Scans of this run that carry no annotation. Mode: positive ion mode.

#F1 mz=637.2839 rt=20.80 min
1) 81.066; 6%
2) 393.083; 17%
3) 525.195; 15%
4) 561.328; 6%
5) 581.236; 100%
6) 582.237; 38%
7) 583.255; 11%
8) 622.251; 8%

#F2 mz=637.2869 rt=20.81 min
1) 83.050; 5%
2) 109.093; 5%
3) 295.101; 5%
4) 314.179; 4%
5) 337.018; 6%
6) 469.085; 6%
7) 525.177; 13%
8) 581.236; 100%
9) 582.240; 34%
10) 583.237; 4%

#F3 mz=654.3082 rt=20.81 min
1) 565.153; 5%
2) 581.237; 18%
3) 582.231; 7%
4) 637.304; 100%
5) 638.305; 45%
6) 639.294; 9%

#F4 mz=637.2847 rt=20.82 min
1) 147.116; 4%
2) 393.091; 10%
3) 459.037; 4%
4) 525.180; 15%
5) 526.162; 6%
6) 581.236; 100%
7) 582.238; 35%
8) 583.262; 9%

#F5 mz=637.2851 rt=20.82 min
1) 83.048; 9%
2) 271.179; 5%
3) 337.028; 5%
4) 393.086; 13%
5) 469.104; 8%
6) 525.196; 12%
7) 581.239; 100%
8) 582.244; 30%
9) 582.322; 10%
10) 583.235; 13%

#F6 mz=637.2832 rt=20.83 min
1) 147.114; 7%
2) 189.111; 6%
3) 353.689; 5%
4) 379.384; 7%
5) 393.081; 7%
6) 525.174; 9%
7) 551.078; 7%
8) 581.238; 100%
9) 582.247; 38%
10) 583.253; 6%

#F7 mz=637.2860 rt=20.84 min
1) 306.145; 6%
2) 337.019; 8%
3) 394.087; 7%
4) 525.167; 24%
5) 581.242; 100%
6) 582.248; 43%
7) 582.326; 20%
8) 583.227; 6%

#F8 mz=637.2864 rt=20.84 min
1) 201.068; 6%
2) 203.080; 5%
3) 291.176; 5%
4) 337.009; 6%
5) 393.089; 8%
6) 465.345; 5%
7) 525.187; 7%
8) 581.240; 75%
9) 582.242; 33%
10) 637.295; 100%

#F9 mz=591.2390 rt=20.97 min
1) 107.098; 100%
2) 557.124; 75%
3) 582.133; 91%

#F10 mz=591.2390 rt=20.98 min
1) 351.114; 100%
2) 512.357; 92%

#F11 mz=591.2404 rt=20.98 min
1) 119.091; 100%

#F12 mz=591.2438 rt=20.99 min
1) 482.372; 100%

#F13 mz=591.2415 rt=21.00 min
1) 259.206; 100%
2) 262.195; 80%
3) 313.320; 81%
4) 354.852; 83%

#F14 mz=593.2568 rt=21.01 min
1) 279.124; 11%
2) 591.254; 100%

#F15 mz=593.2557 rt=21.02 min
1) 196.195; 25%
2) 591.251; 100%

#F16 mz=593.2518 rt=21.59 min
1) 121.100; 22%
2) 299.284; 26%
3) 313.263; 33%
4) 533.252; 100%
5) 534.263; 43%
6) 534.355; 36%

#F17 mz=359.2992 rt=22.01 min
1) 67.052; 20%
2) 71.085; 94%
3) 81.070; 53%
4) 83.085; 40%
5) 85.099; 100%
6) 95.085; 94%
7) 97.101; 39%
8) 99.116; 19%
9) 109.100; 46%
10) 111.117; 18%

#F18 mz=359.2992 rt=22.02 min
1) 69.069; 23%
2) 71.085; 100%
3) 81.070; 30%
4) 85.101; 63%
5) 95.084; 79%
6) 97.101; 37%
7) 109.100; 36%
8) 111.118; 20%
9) 123.114; 24%
10) 267.268; 21%

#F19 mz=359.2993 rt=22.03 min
1) 71.084; 100%
2) 81.068; 39%
3) 83.084; 34%
4) 85.100; 88%
5) 95.085; 81%
6) 97.100; 34%
7) 99.117; 22%
8) 109.101; 43%
9) 267.268; 26%
10) 341.299; 16%

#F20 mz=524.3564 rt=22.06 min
1) 95.087; 22%
2) 105.068; 15%
3) 107.084; 24%
4) 109.100; 22%
5) 121.101; 21%
6) 133.098; 19%
7) 147.114; 18%
8) 161.137; 15%
9) 203.178; 100%
10) 204.181; 32%

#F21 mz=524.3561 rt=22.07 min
1) 95.085; 10%
2) 107.084; 11%
3) 121.099; 24%
4) 133.102; 15%
5) 147.115; 22%
6) 149.134; 9%
7) 161.132; 14%
8) 203.179; 100%
9) 204.179; 16%
10) 205.192; 17%

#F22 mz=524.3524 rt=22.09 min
1) 95.087; 19%
2) 107.084; 15%
3) 109.099; 13%
4) 119.085; 17%
5) 121.100; 10%
6) 135.112; 10%
7) 147.115; 16%
8) 203.178; 100%
9) 204.181; 13%
10) 205.190; 10%

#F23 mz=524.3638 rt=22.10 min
1) 95.086; 7%
2) 107.084; 8%
3) 109.101; 10%
4) 121.103; 12%
5) 133.107; 7%
6) 147.116; 17%
7) 161.135; 9%
8) 203.177; 100%
9) 204.179; 17%
10) 205.190; 10%

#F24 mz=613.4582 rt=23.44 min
1) 81.070; 35%
2) 95.087; 44%
3) 133.102; 28%
4) 137.129; 30%
5) 259.199; 28%
6) 261.220; 33%
7) 306.207; 42%
8) 335.262; 100%
9) 337.271; 51%
10) 595.473; 30%

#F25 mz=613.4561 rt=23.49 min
1) 95.084; 43%
2) 121.105; 40%
3) 259.215; 100%
4) 261.218; 71%
5) 301.196; 47%
6) 321.252; 42%
7) 333.263; 50%
8) 335.254; 90%
9) 337.272; 96%
10) 595.467; 67%

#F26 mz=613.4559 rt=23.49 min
1) 261.213; 68%
2) 265.182; 35%
3) 279.222; 36%
4) 301.252; 36%
5) 315.258; 33%
6) 333.235; 33%
7) 335.253; 100%
8) 336.258; 36%
9) 337.263; 48%
10) 595.464; 34%

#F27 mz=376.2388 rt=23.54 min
1) 99.114; 53%
2) 209.129; 58%
3) 293.177; 70%
4) 302.184; 100%
5) 302.228; 57%
6) 302.320; 58%

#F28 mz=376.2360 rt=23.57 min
1) 292.195; 96%
2) 293.183; 93%
3) 302.189; 100%
4) 303.193; 53%

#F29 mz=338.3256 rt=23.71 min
1) 69.070; 64%
2) 71.084; 35%
3) 81.070; 36%
4) 83.085; 100%
5) 85.100; 32%
6) 95.084; 44%
7) 97.101; 91%
8) 100.077; 38%
9) 111.116; 55%
10) 114.089; 41%

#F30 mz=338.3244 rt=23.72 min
1) 69.070; 64%
2) 71.085; 33%
3) 81.069; 28%
4) 83.084; 100%
5) 95.084; 28%
6) 97.101; 60%
7) 100.074; 30%
8) 111.115; 26%
9) 114.089; 35%
10) 128.108; 27%

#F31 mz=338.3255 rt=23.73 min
1) 69.069; 72%
2) 71.084; 51%
3) 81.068; 48%
4) 83.084; 100%
5) 95.085; 56%
6) 97.064; 28%
7) 97.100; 68%
8) 100.075; 56%
9) 111.114; 43%
10) 114.092; 40%

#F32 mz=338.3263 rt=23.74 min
1) 69.068; 88%
2) 71.084; 48%
3) 81.068; 42%
4) 83.084; 100%
5) 95.086; 64%
6) 97.101; 65%
7) 100.076; 38%
8) 109.100; 28%
9) 111.116; 41%
10) 114.092; 43%

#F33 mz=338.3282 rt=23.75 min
1) 69.068; 73%
2) 81.068; 33%
3) 83.084; 100%
4) 95.087; 40%
5) 97.100; 59%
6) 100.076; 34%
7) 107.088; 28%
8) 111.115; 32%
9) 114.089; 32%
10) 121.100; 33%

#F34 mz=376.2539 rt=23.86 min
1) 209.126; 7%
2) 276.179; 4%
3) 292.198; 9%
4) 293.179; 11%
5) 293.232; 7%
6) 294.190; 6%
7) 302.184; 20%
8) 303.191; 6%
9) 376.256; 100%

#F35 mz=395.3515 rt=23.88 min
1) 57.076; 8%
2) 81.069; 11%
3) 85.098; 7%
4) 95.090; 11%
5) 109.109; 8%
6) 133.101; 9%
7) 159.111; 8%
8) 376.256; 100%
9) 377.261; 58%
10) 378.259; 9%

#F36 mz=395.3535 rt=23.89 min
1) 81.071; 8%
2) 85.100; 8%
3) 123.133; 7%
4) 133.105; 7%
5) 145.098; 10%
6) 159.114; 17%
7) 199.144; 9%
8) 376.257; 100%
9) 377.258; 63%
10) 378.272; 7%

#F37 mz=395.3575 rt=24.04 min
1) 95.085; 10%
2) 135.114; 8%
3) 145.099; 18%
4) 147.113; 11%
5) 159.117; 11%
6) 161.132; 9%
7) 376.258; 100%
8) 376.362; 9%
9) 377.260; 70%
10) 378.261; 7%

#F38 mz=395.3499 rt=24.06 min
1) 81.070; 9%
2) 95.084; 11%
3) 107.085; 10%
4) 145.103; 19%
5) 147.121; 10%
6) 159.117; 17%
7) 187.145; 9%
8) 376.255; 100%
9) 377.255; 61%
10) 378.265; 11%

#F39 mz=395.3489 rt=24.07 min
1) 81.069; 31%
2) 85.100; 14%
3) 95.084; 18%
4) 105.070; 13%
5) 133.100; 15%
6) 145.100; 20%
7) 159.118; 30%
8) 376.257; 100%
9) 377.260; 68%
10) 378.266; 12%

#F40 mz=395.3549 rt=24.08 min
1) 83.083; 12%
2) 95.084; 19%
3) 109.099; 11%
4) 133.103; 16%
5) 145.109; 12%
6) 159.124; 15%
7) 376.254; 100%
8) 377.262; 59%
9) 378.264; 15%
10) 395.360; 14%

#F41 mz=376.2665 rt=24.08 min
1) 206.157; 27%
2) 209.138; 31%
3) 292.196; 100%
4) 293.183; 87%
5) 302.176; 53%

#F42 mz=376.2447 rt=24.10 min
1) 209.132; 78%
2) 293.182; 39%
3) 302.183; 100%
4) 303.180; 29%

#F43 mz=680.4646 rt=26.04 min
1) 215.171; 7%
2) 495.324; 6%
3) 551.314; 12%
4) 607.384; 42%
5) 608.388; 14%
6) 608.460; 7%
7) 663.448; 100%
8) 664.452; 77%
9) 664.515; 33%
10) 665.445; 12%

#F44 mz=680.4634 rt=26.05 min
1) 516.996; 5%
2) 551.314; 11%
3) 607.397; 30%
4) 608.386; 15%
5) 609.409; 8%
6) 663.443; 100%
7) 664.448; 65%
8) 665.455; 13%
9) 665.595; 6%

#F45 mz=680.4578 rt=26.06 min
1) 488.455; 4%
2) 495.262; 5%
3) 551.313; 10%
4) 607.378; 42%
5) 607.489; 7%
6) 608.390; 15%
7) 663.449; 100%
8) 664.460; 50%
9) 665.448; 6%

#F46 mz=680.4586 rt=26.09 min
1) 551.341; 18%
2) 552.326; 7%
3) 607.383; 49%
4) 608.390; 24%
5) 663.453; 100%
6) 663.614; 11%
7) 663.680; 5%
8) 664.450; 60%
9) 664.563; 11%
10) 665.456; 13%

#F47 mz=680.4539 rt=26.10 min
1) 551.334; 9%
2) 551.400; 7%
3) 552.322; 4%
4) 607.398; 25%
5) 607.485; 11%
6) 608.394; 17%
7) 608.508; 6%
8) 663.448; 100%
9) 664.452; 48%
10) 665.462; 12%

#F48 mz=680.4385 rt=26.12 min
1) 439.210; 3%
2) 495.255; 4%
3) 551.314; 11%
4) 552.332; 4%
5) 607.381; 41%
6) 608.390; 16%
7) 663.448; 100%
8) 664.451; 45%
9) 665.459; 17%

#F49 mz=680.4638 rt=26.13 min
1) 470.339; 4%
2) 495.264; 8%
3) 551.316; 4%
4) 607.382; 32%
5) 608.383; 16%
6) 663.448; 100%
7) 664.453; 57%
8) 665.455; 16%
9) 665.552; 5%

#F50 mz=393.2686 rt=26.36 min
1) 292.216; 2%
2) 293.188; 3%
3) 376.258; 100%
4) 377.261; 32%
5) 378.258; 3%

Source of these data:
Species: Eremophila occidens
MS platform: micrOTOF-Q II
Preparation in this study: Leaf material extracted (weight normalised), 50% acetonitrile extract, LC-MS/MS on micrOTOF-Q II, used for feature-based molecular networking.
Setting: eremean
Material: leaf extract
Phylogenetic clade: h10
Dataset: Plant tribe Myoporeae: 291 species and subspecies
